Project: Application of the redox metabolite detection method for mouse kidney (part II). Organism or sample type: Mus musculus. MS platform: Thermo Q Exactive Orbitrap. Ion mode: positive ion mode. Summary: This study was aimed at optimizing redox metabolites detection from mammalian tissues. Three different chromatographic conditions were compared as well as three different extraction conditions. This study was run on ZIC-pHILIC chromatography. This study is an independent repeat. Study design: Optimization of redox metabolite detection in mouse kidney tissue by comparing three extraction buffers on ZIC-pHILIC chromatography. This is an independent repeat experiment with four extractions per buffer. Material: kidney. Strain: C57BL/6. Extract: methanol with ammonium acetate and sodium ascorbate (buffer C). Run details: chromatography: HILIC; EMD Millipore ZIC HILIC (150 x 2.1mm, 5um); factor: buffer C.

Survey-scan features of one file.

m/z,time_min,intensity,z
336.075,3.80,4.7e5,-
381.133,3.80,3.0e5,-
128.071,3.80,1.7e5,-
168.066,3.80,8.8e4,-
274.139,3.80,7.7e4,-
611.185,3.80,6.7e4,-
127.087,3.83,1.4e5,-
181.053,3.83,6.2e4,-
144.102,3.83,5.5e4,-
134.060,3.85,1.6e5,-
221.096,3.85,1.2e5,-
215.066,3.85,6.8e4,-
319.197,3.85,6.6e4,-
113.023,3.88,3.1e5,-
415.099,3.88,2.4e5,-
269.160,3.88,2.1e5,-
878.816,3.88,1.9e5,-
155.081,3.88,1.8e5,-
301.040,3.88,1.5e5,-
730.167,3.88,1.2e5,-
358.057,3.88,1.1e5,-
241.105,3.88,9.5e4,-
310.165,3.88,8.9e4,-
291.064,3.88,7.5e4,-
217.064,3.90,2.5e5,-
283.103,3.90,1.3e5,-
272.070,3.90,1.1e5,-
146.081,3.90,9.8e4,-
85.028,3.90,9.7e4,-
337.078,3.90,6.6e4,-
170.081,3.90,5.8e4,-
279.058,3.92,4.6e5,1
118.123,3.92,3.6e5,-
222.043,3.92,3.3e5,-
312.130,3.92,1.2e5,-
318.227,3.92,1.2e5,-
213.087,3.92,1.2e5,-
158.118,3.92,6.5e4,-
460.270,3.92,5.7e4,-
449.367,3.92,5.7e4,-
306.300,3.92,5.4e4,-
212.103,3.95,4.5e5,-
143.082,3.95,3.2e5,-
332.207,3.95,1.1e5,-
261.144,3.95,9.2e4,-
215.158,3.95,7.3e4,-
219.080,3.95,7.3e4,-
231.097,3.95,5.9e4,-
286.212,3.95,5.3e4,-
234.159,3.97,1.5e5,-
158.081,3.97,1.1e5,-
113.035,4.00,2.1e5,-
212.090,4.00,1.1e5,-
211.105,4.00,9.9e4,-
314.196,4.00,5.5e4,-
254.069,4.02,2.9e5,-
229.004,4.02,6.4e4,-
219.134,4.05,4.6e5,-
156.998,4.05,1.1e5,-
364.136,4.07,7.7e4,-
193.053,4.07,6.7e4,-
118.086,4.07,6.7e4,-
336.311,4.07,5.2e4,-
341.101,4.10,3.7e5,1
253.093,4.10,1.3e5,-
235.012,4.10,1.3e5,-
381.069,4.10,1.1e5,-
155.045,4.10,1.1e5,-
245.113,4.10,8.1e4,-
192.048,4.10,7.2e4,-
115.075,4.10,7.1e4,-
216.123,4.10,7.0e4,-
358.980,4.10,5.7e4,-
115.095,4.10,5.2e4,-
210.043,4.12,6.5e5,-
193.044,4.12,6.0e5,-
365.095,4.12,5.6e5,1
264.108,4.12,2.3e5,-
213.030,4.12,1.7e5,-
174.022,4.12,1.5e5,-
194.052,4.12,1.4e5,-
282.142,4.12,9.3e4,-
296.135,4.12,7.7e4,-
350.326,4.12,7.1e4,-
169.122,4.12,7.0e4,-
308.098,4.12,6.9e4,-
234.043,4.12,6.0e4,-
611.185,4.12,5.9e4,-
684.203,4.12,5.9e4,-
276.180,4.15,5.8e5,1
407.269,4.15,3.0e5,-
172.060,4.15,2.5e5,-
156.066,4.15,8.5e4,-
269.101,4.17,1.4e5,-
261.164,4.17,1.0e5,-
353.039,4.17,9.1e4,-
191.040,4.17,8.7e4,-
244.190,4.17,6.7e4,-
120.089,4.17,5.8e4,-
192.052,4.20,7.7e5,-
88.022,4.20,5.3e5,-
157.170,4.20,3.4e5,-
262.176,4.20,2.3e5,-
234.133,4.20,2.3e5,-
251.077,4.20,2.0e5,-
184.097,4.20,1.2e5,-
273.144,4.20,1.1e5,-
152.057,4.20,8.9e4,-
191.067,4.20,8.9e4,-
230.066,4.20,8.0e4,-
116.107,4.20,7.4e4,-
268.089,4.20,6.9e4,-
340.103,4.20,6.8e4,-
262.165,4.20,5.8e4,-
252.108,4.22,3.8e5,-
160.097,4.22,1.7e5,-
265.175,4.22,1.4e5,-
489.398,4.22,9.8e4,-
318.202,4.22,8.8e4,-
354.285,4.22,7.8e4,-
173.056,4.22,7.1e4,-
245.027,4.22,6.6e4,-
166.107,4.22,5.4e4,-
162.998,4.25,1.2e5,-
204.087,4.25,9.5e4,-
217.191,4.25,6.8e4,-
174.076,4.25,6.3e4,-
260.160,4.27,7.1e5,-
193.064,4.27,2.4e5,-
332.061,4.27,1.3e5,-
822.754,4.27,9.3e4,-
906.845,4.27,9.1e4,-
932.860,4.27,8.5e4,-
200.184,4.27,7.8e4,-
89.060,4.27,7.3e4,-
824.770,4.27,7.2e4,-
366.141,4.27,6.4e4,-
180.102,4.27,5.3e4,-
354.133,4.30,3.1e5,-
202.107,4.30,2.8e5,-
347.031,4.30,1.8e5,-
243.103,4.30,6.8e4,-
163.060,4.30,6.7e4,-
330.102,4.32,1.3e5,-
276.126,4.32,1.1e5,-
220.109,4.32,9.0e4,-
284.067,4.32,6.9e4,-
573.492,4.32,6.3e4,-
880.825,4.32,5.6e4,-
306.062,4.35,2.5e5,-
250.086,4.35,9.9e4,-
157.122,4.35,6.7e4,-
286.084,4.37,2.0e5,-
267.008,4.37,1.8e5,-
240.071,4.37,1.7e5,-
234.982,4.37,1.4e5,-
369.150,4.37,1.3e5,-
160.079,4.37,1.2e5,-
258.074,4.37,1.2e5,-
226.074,4.37,7.6e4,-
242.100,4.40,6.4e5,-
171.076,4.40,5.5e5,-
203.053,4.40,3.6e5,-
339.264,4.40,3.5e5,-
177.106,4.40,3.1e5,-
311.164,4.40,2.6e5,1
200.164,4.40,1.7e5,-
214.091,4.40,1.5e5,-
240.036,4.40,1.1e5,-
258.109,4.40,1.1e5,-
192.087,4.40,9.0e4,-
246.114,4.40,7.3e4,-
340.000,4.40,7.2e4,-
190.053,4.40,6.5e4,-
333.148,4.40,6.3e4,-
180.159,4.40,6.3e4,-
202.035,4.40,5.6e4,-
89.618,4.40,5.5e4,-
130.050,4.42,3.2e5,-
308.127,4.42,2.7e5,-
905.836,4.42,1.3e5,-
233.059,4.42,5.6e4,-
271.092,4.45,1.5e5,-
392.288,4.45,1.1e5,-
432.238,4.45,7.2e4,-
208.064,4.45,6.8e4,-
611.185,4.45,6.2e4,-
205.086,4.45,5.7e4,-
179.064,4.45,5.4e4,-
235.075,4.47,1.5e5,-
381.188,4.47,1.3e5,-
259.201,4.47,9.0e4,-
240.171,4.47,7.5e4,-
262.085,4.47,6.5e4,-
137.059,4.50,5.5e5,-
143.081,4.50,2.8e5,-
119.035,4.50,1.7e5,-
297.181,4.50,1.6e5,-
355.172,4.50,1.1e5,-
215.139,4.50,9.5e4,-
247.055,4.50,9.1e4,-
360.213,4.50,9.0e4,-
178.053,4.52,2.4e5,-
203.103,4.52,2.3e5,-
424.110,4.52,2.3e5,-
346.222,4.52,1.5e5,-
852.798,4.52,6.6e4,-
90.091,4.52,6.5e4,-
240.134,4.52,5.9e4,-
394.353,4.52,5.7e4,-
311.037,4.55,3.1e5,-
236.059,4.55,7.2e4,-
169.134,4.55,7.1e4,-
248.113,4.55,6.2e4,-
362.144,4.55,5.4e4,-
278.269,4.55,5.3e4,-
168.123,4.55,5.2e4,-
199.071,4.57,1.5e5,-
209.059,4.57,1.2e5,-
249.120,4.57,6.3e4,-
115.964,4.57,5.8e4,-
186.076,4.59,1.4e5,-
446.121,4.59,7.0e4,-
144.927,4.59,5.7e4,-
217.082,4.62,6.0e5,1
173.092,4.62,3.8e5,-
210.134,4.62,1.5e5,-
260.149,4.64,6.2e5,1
250.038,4.64,3.2e5,-
379.238,4.64,2.6e5,-
139.042,4.64,8.2e4,-
278.087,4.64,7.6e4,-
250.111,4.64,7.4e4,-
114.070,4.64,7.1e4,-
115.087,4.64,6.3e4,-
233.175,4.64,5.7e4,-
178.035,4.64,5.6e4,-
197.154,4.64,5.5e4,-
336.311,4.64,5.4e4,-
281.099,4.64,5.3e4,-
175.107,4.67,9.3e4,-
105.954,4.67,6.4e4,-
211.169,4.67,5.4e4,-
313.176,4.67,5.3e4,-
188.037,4.69,6.8e5,1
182.030,4.69,2.9e5,-
285.155,4.69,1.4e5,-
156.138,4.69,5.8e4,-
166.072,4.72,6.1e5,-
418.107,4.72,3.2e5,-
146.081,4.72,1.5e5,-
115.063,4.72,1.4e5,-
192.102,4.72,7.8e4,-
402.114,4.72,7.7e4,-
127.075,4.72,5.9e4,-
380.337,4.72,5.6e4,-
146.980,4.74,6.8e5,-
136.048,4.74,2.2e5,-
339.141,4.74,2.1e5,-
344.207,4.74,9.9e4,-
236.113,4.74,8.6e4,-
457.221,4.74,8.6e4,-
576.411,4.74,6.6e4,-
238.180,4.74,5.6e4,-
146.117,4.77,6.0e5,-
227.125,4.77,5.8e5,-
156.065,4.77,1.1e5,-
245.149,4.77,8.6e4,-
824.769,4.77,5.9e4,-
285.051,4.79,2.9e5,-
248.064,4.79,1.3e5,-
434.145,4.79,8.8e4,-
174.076,4.79,6.9e4,-
419.111,4.79,6.1e4,-
74.098,4.82,7.2e4,-
278.269,4.82,5.6e4,-
226.082,4.84,6.8e5,-
417.115,4.84,1.8e5,-
131.049,4.84,1.4e5,-
235.913,4.84,1.4e5,-
301.025,4.84,1.2e5,-
440.089,4.84,8.3e4,-
147.121,4.84,6.9e4,-
85.028,4.84,5.6e4,-
198.112,4.84,5.5e4,-
241.154,4.87,5.0e5,-
234.077,4.87,3.4e5,-
149.023,4.87,3.4e5,-
149.060,4.87,1.8e5,-
193.083,4.87,1.8e5,-
438.094,4.87,1.8e5,-
250.051,4.87,1.6e5,-
233.915,4.87,1.4e5,-
180.032,4.87,1.3e5,-
815.576,4.87,8.0e4,-
454.120,4.87,7.8e4,-
533.110,4.87,7.1e4,-
417.103,4.87,6.8e4,-
437.080,4.89,6.4e5,-
298.114,4.89,4.6e5,-
206.066,4.89,4.5e5,-
255.145,4.89,4.4e5,-
264.053,4.89,3.6e5,-
267.058,4.89,3.0e5,-
289.041,4.89,2.9e5,-
371.032,4.89,1.7e5,-
242.222,4.89,1.7e5,-
459.062,4.89,1.5e5,-
283.032,4.89,1.1e5,-
112.051,4.89,1.1e5,-
453.054,4.89,9.2e4,-
305.014,4.89,8.6e4,-
213.160,4.89,7.9e4,-
278.117,4.89,7.8e4,-
417.132,4.89,7.2e4,-
292.006,4.89,7.1e4,-
167.084,4.89,7.0e4,-
247.166,4.89,5.9e4,-
318.191,4.92,3.5e5,1
252.040,4.92,2.1e5,-
181.053,4.92,1.8e5,-
255.116,4.92,1.5e5,-
317.149,4.92,8.2e4,-
128.101,4.92,7.7e4,-
158.081,4.92,7.0e4,-
350.327,4.92,6.6e4,-
245.077,4.94,5.3e5,1
175.111,4.94,2.5e5,-
103.054,4.94,1.2e5,-
210.050,4.94,9.1e4,-
205.097,4.97,4.4e5,1
208.100,4.97,2.4e5,-
277.199,4.97,2.1e5,-
224.058,4.97,2.0e5,-
250.104,4.97,1.4e5,-
615.228,4.97,8.8e4,-
185.165,4.97,8.5e4,-
261.121,4.97,7.6e4,-
301.139,4.97,7.6e4,-
243.041,4.97,7.1e4,-
366.097,4.97,6.2e4,-
540.087,4.99,2.8e5,-
416.100,4.99,2.6e5,-
308.619,4.99,2.1e5,-
246.145,4.99,1.5e5,-
481.068,4.99,1.0e5,-
380.241,4.99,9.1e4,-
272.149,4.99,9.0e4,-
479.052,4.99,6.4e4,-
229.154,5.01,6.9e5,1
252.035,5.01,1.2e5,-
205.133,5.01,1.1e5,-
166.094,5.01,1.0e5,-
166.097,5.01,8.6e4,-
208.191,5.01,8.1e4,-
283.129,5.01,7.8e4,-
177.149,5.01,7.5e4,-
413.124,5.01,7.4e4,-
357.283,5.01,6.4e4,-
178.035,5.01,6.1e4,-
312.152,5.04,3.8e5,-
252.067,5.04,2.8e5,-
193.101,5.04,2.1e5,-
205.118,5.04,2.0e5,-
237.105,5.04,1.6e5,-
338.087,5.04,1.5e5,-
223.034,5.04,1.4e5,-
203.048,5.04,1.0e5,-
431.093,5.04,9.2e4,-
256.148,5.04,6.4e4,-
250.086,5.04,5.7e4,-
146.165,5.04,5.2e4,-
308.117,5.06,6.5e5,-
276.180,5.06,4.9e5,1
130.086,5.06,3.6e5,-
252.064,5.06,3.0e5,-
172.115,5.06,2.7e5,-
226.180,5.06,9.6e4,-
196.133,5.06,9.5e4,-
270.118,5.06,9.4e4,-
399.347,5.06,8.6e4,-
173.165,5.06,8.0e4,-
98.984,5.06,6.7e4,-
202.035,5.06,6.4e4,-
153.091,5.06,5.8e4,-
285.083,5.09,4.3e5,-
224.076,5.09,1.8e5,-
210.135,5.09,1.8e5,-
103.956,5.09,1.7e5,-
289.175,5.09,1.5e5,-
102.055,5.09,1.5e5,-
356.027,5.09,1.1e5,-
246.133,5.09,8.1e4,-
256.060,5.09,8.1e4,-
247.129,5.09,7.9e4,-
684.202,5.09,5.7e4,-
229.235,5.09,5.7e4,-
115.095,5.09,5.4e4,-
360.202,5.11,7.8e5,1
221.059,5.11,3.2e5,-
